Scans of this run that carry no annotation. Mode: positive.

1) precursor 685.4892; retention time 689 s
ProductMz	389.2526	409.2683	438.2896	447.2946	467.3113	496.3334	505.3371	563.3773	621.4194	679.4610
relative abundance	0.85	0.83	0.72	1.00	0.77	0.72	0.85	0.60	0.69	0.91

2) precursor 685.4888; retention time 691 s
ProductMz	117.0914	389.2509	409.2672	438.2926	447.2946	467.3113	505.3364	563.3792	621.4191	679.4647
relative abundance	0.67	0.68	0.76	0.75	1.00	0.74	0.77	0.70	0.84	0.81

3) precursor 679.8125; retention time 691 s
ProductMz	117.0920	337.1068	365.1373	366.1402	389.2516	409.2687	438.2891	447.2950	505.3364	563.3766
relative abundance	0.26	0.49	1.00	0.30	0.34	0.36	0.41	0.40	0.36	0.25

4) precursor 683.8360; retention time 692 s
ProductMz	117.0921	389.2526	409.2698	438.2895	447.2941	467.3101	505.3362	563.3804	621.4219	679.4639
relative abundance	0.69	0.64	0.98	1.00	0.92	0.85	0.83	0.70	0.76	0.90

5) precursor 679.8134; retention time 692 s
ProductMz	337.1071	365.1379	389.2520	409.2676	438.2916	447.2955	467.3114	496.3315	505.3394	621.4188
relative abundance	0.44	1.00	0.33	0.39	0.43	0.51	0.33	0.28	0.30	0.28

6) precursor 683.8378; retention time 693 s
ProductMz	117.0915	389.2513	409.2677	438.2922	447.2934	467.3105	505.3351	563.3789	621.4197	679.4606
relative abundance	0.68	0.85	0.87	0.84	1.00	0.85	0.71	0.71	0.79	0.81

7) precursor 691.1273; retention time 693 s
ProductMz	174.0735	203.0931	563.3777	679.4594	687.1399	687.4759	687.8109	688.1436	688.4781	688.8081
relative abundance	0.03	0.04	0.03	0.04	0.15	1.00	0.84	0.43	0.12	0.04

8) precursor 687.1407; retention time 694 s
ProductMz	389.2525	409.2686	438.2902	447.2938	467.3116	505.3352	563.3782	621.4204	679.4603	687.1406
relative abundance	0.05	0.06	0.05	0.06	0.05	0.04	0.05	0.05	0.06	1.00

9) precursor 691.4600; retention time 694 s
ProductMz	247.0475	365.1472	563.3806	621.4227	679.4643	687.1467	687.4745	687.8088	688.1446	688.4780
relative abundance	0.08	0.08	0.09	0.08	0.13	0.08	0.23	1.00	0.78	0.35

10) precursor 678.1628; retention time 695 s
ProductMz	337.1063	365.1372	380.2485	389.2532	409.2682	438.2912	447.2964	467.3127	496.3295	505.3380
relative abundance	0.58	1.00	0.27	0.34	0.34	0.31	0.35	0.29	0.26	0.23

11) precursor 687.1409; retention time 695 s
ProductMz	389.2539	409.2701	438.2909	447.2948	467.3112	505.3352	563.3790	621.4221	679.4614	687.1411
relative abundance	0.04	0.05	0.06	0.05	0.05	0.05	0.05	0.05	0.05	1.00

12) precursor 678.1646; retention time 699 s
ProductMz	337.1066	365.1379	389.2543	409.2686	438.2896	447.2932	467.3126	496.3338	505.3369	525.3519
relative abundance	0.52	1.00	0.26	0.27	0.33	0.31	0.30	0.27	0.26	0.23

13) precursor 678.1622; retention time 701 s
ProductMz	337.1059	365.1384	366.1414	389.2492	409.2701	438.2900	447.2955	467.3117	467.8159	496.3362
relative abundance	0.55	1.00	0.20	0.16	0.26	0.23	0.30	0.27	0.15	0.15

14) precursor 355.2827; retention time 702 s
ProductMz	353.1873	355.2837
relative abundance	0.04	1.00

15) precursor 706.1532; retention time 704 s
ProductMz	117.0916	365.1372	366.1424	438.2849	447.2977	467.3127	525.3515	621.4185	679.4688	706.1528
relative abundance	0.04	0.36	0.10	0.04	0.05	0.07	0.05	0.04	0.05	1.00

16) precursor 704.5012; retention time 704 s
ProductMz	175.1333	365.1371	389.2521	409.2723	438.2919	447.2944	467.3099	496.3344	505.3361	679.4592
relative abundance	0.18	1.00	0.19	0.25	0.30	0.20	0.20	0.19	0.26	0.22

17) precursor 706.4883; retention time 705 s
ProductMz	365.1372	366.1410	409.2687	438.2887	447.2955	467.3104	496.3321	563.3784	621.4225	706.4875
relative abundance	0.23	0.05	0.05	0.06	0.05	0.05	0.06	0.05	0.06	1.00

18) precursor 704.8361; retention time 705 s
ProductMz	117.0906	365.1373	380.2483	409.2691	438.2885	447.2953	467.3129	467.8140	496.3339	679.4623
relative abundance	0.19	1.00	0.21	0.22	0.28	0.18	0.25	0.19	0.23	0.20

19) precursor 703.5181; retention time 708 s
ProductMz	365.1365	380.2473	389.2537	409.2682	438.2867	447.2942	467.3142	496.3350	621.4192	679.4619
relative abundance	1.00	0.43	0.39	0.70	0.49	0.55	0.49	0.52	0.42	0.50

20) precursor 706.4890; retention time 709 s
ProductMz	365.1380	380.2473	389.2514	409.2696	438.2878	447.2939	467.3115	505.3368	679.4619	706.4879
relative abundance	0.11	0.04	0.05	0.04	0.04	0.05	0.04	0.04	0.05	1.00

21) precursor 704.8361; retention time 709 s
ProductMz	175.1349	365.1364	409.2696	438.2908	447.2934	467.3120	505.3360	563.3761	621.4166	679.4609
relative abundance	0.47	1.00	0.57	0.70	0.56	0.55	0.49	0.51	0.49	0.63

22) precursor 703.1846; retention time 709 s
ProductMz	117.0915	365.1371	389.2536	409.2695	438.2901	447.2923	467.3140	505.3363	621.4205	679.4620
relative abundance	0.69	0.79	0.76	0.92	1.00	0.93	0.82	0.92	0.75	0.78

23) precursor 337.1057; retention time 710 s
ProductMz	335.1844	337.1054
relative abundance	0.24	1.00

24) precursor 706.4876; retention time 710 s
ProductMz	365.1370	380.2468	409.2688	438.2899	447.2935	467.3099	496.3321	505.3343	679.4622	706.4876
relative abundance	0.08	0.03	0.04	0.04	0.04	0.04	0.03	0.04	0.04	1.00

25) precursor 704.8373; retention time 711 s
ProductMz	365.1366	389.2530	409.2700	438.2917	447.2930	467.3109	467.8135	496.3311	621.4211	679.4617
relative abundance	1.00	0.68	0.72	0.75	0.94	0.88	0.64	0.65	0.66	0.76

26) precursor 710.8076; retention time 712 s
ProductMz	365.1374	366.1411	679.4586	706.4942	706.8212	707.1567	707.4890	707.8275	708.1616	710.8115
relative abundance	0.28	0.10	0.05	0.04	0.21	1.00	0.62	0.30	0.06	0.05

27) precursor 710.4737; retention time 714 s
ProductMz	365.1371	366.1414	621.4200	706.1573	706.4899	706.8221	707.1560	707.4930	707.8247	708.1614
relative abundance	0.13	0.04	0.01	0.03	0.17	1.00	0.67	0.32	0.09	0.02

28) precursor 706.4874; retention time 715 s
ProductMz	365.1379	380.2484	409.2700	438.2893	447.2945	467.3116	496.3317	621.4200	679.4626	706.4880
relative abundance	0.04	0.03	0.04	0.05	0.04	0.04	0.04	0.03	0.04	1.00

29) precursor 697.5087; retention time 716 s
ProductMz	117.0910	389.2515	409.2689	438.2914	438.7906	447.2948	467.3096	496.3332	505.3370	525.3535
relative abundance	0.53	0.55	0.78	1.00	0.42	0.66	0.49	0.68	0.48	0.50

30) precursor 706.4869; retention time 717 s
ProductMz	365.1367	389.2508	409.2688	438.2899	447.2946	467.3103	496.3314	621.4207	679.4619	706.4869
relative abundance	0.05	0.03	0.04	0.04	0.04	0.05	0.03	0.03	0.04	1.00

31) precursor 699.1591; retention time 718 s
ProductMz	117.0918	389.2516	409.2690	438.2898	447.2929	467.3094	496.3315	505.3379	525.3530	679.4614
relative abundance	0.56	0.65	0.98	1.00	0.85	0.97	0.80	0.69	0.57	0.56

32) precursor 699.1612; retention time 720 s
ProductMz	117.0916	380.2466	389.2520	409.2684	438.2892	447.2947	467.3099	496.3311	525.3496	679.4615
relative abundance	0.66	0.61	0.75	1.00	0.98	0.93	0.78	0.72	0.55	0.56

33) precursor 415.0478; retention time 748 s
ProductMz	105.0335	149.0594	150.0633	150.9836	195.0123	212.9847	239.0009	257.0105	265.0133	283.0260
relative abundance	0.40	1.00	0.09	0.13	0.09	0.13	0.16	0.05	0.07	0.23

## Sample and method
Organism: Homo sapiens
Mass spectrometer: maXis
Preparation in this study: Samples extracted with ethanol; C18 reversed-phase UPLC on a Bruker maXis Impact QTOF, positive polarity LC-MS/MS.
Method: C18 RP-UPLC maXis Impact positive mode
Clinical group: healthy late preterm infant
Material: oral cavity swab
